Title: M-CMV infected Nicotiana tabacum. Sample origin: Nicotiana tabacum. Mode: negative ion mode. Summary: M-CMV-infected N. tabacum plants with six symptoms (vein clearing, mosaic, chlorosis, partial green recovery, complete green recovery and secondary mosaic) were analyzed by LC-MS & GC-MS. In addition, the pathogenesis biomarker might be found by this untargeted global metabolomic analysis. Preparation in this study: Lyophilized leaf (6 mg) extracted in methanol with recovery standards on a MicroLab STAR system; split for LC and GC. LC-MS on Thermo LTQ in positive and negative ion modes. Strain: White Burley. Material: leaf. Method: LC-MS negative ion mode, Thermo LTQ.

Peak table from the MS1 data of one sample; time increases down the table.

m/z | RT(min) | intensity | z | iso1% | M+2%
819.4 | 3.80 | 9.3e2 | - | - | -
439.1 | 3.80 | 4.5e2 | - | - | -
307.3 | 3.80 | 4.4e2 | - | - | -
521.3 | 3.80 | 4.2e2 | - | - | -
803.4 | 3.81 | 2.7e3 | 1 | 46 | -
401.9 | 3.81 | 2.2e3 | - | - | -
254.5 | 3.81 | 2.0e3 | - | - | -
377.2 | 3.81 | 7.8e2 | - | - | -
847.3 | 3.81 | 7.6e2 | 1 | 51 | -
873.3 | 3.81 | 6.8e2 | - | - | -
857.3 | 3.82 | 3.5e3 | 1 | 53 | 16
879.8 | 3.82 | 1.2e3 | - | - | -
825.5 | 3.82 | 8.8e2 | - | - | -
901.2 | 3.82 | 7.7e2 | - | - | -
475.2 | 3.82 | 7.6e2 | - | - | -
416.3 | 3.82 | 5.2e2 | - | - | -
938.8 | 3.83 | 1.4e3 | - | - | -
339.3 | 3.83 | 1.4e3 | - | - | -
272.6 | 3.83 | 9.1e2 | - | - | -
338.7 | 3.83 | 7.2e2 | - | - | -
228.2 | 3.84 | 7.4e2 | - | - | -
635.1 | 3.84 | 4.3e2 | - | - | -
539.2 | 3.84 | 4.2e2 | - | - | -
178.2 | 3.85 | 9.9e2 | - | - | -
536.9 | 3.85 | 4.3e2 | - | - | -
343.3 | 3.85 | 8.9e2 | - | - | -
527.3 | 3.85 | 7.1e2 | - | - | -
372.1 | 3.85 | 5.9e2 | - | - | -
488.6 | 3.85 | 5.0e2 | - | - | -
392.3 | 3.85 | 4.8e2 | - | - | -
561.1 | 3.85 | 4.3e2 | - | - | -
369.0 | 3.86 | 2.3e3 | 1 | 30 | -
288.1 | 3.86 | 2.2e3 | 1 | 24 | -
301.2 | 3.86 | 8.2e2 | - | - | -
350.9 | 3.86 | 6.9e2 | - | - | -
441.1 | 3.86 | 4.8e2 | - | - | -
595.4 | 3.86 | 4.6e2 | - | - | -
672.6 | 3.86 | 4.3e2 | - | - | -
418.4 | 3.86 | 4.1e2 | - | - | -
821.2 | 3.87 | 2.3e3 | 1 | 41 | 20
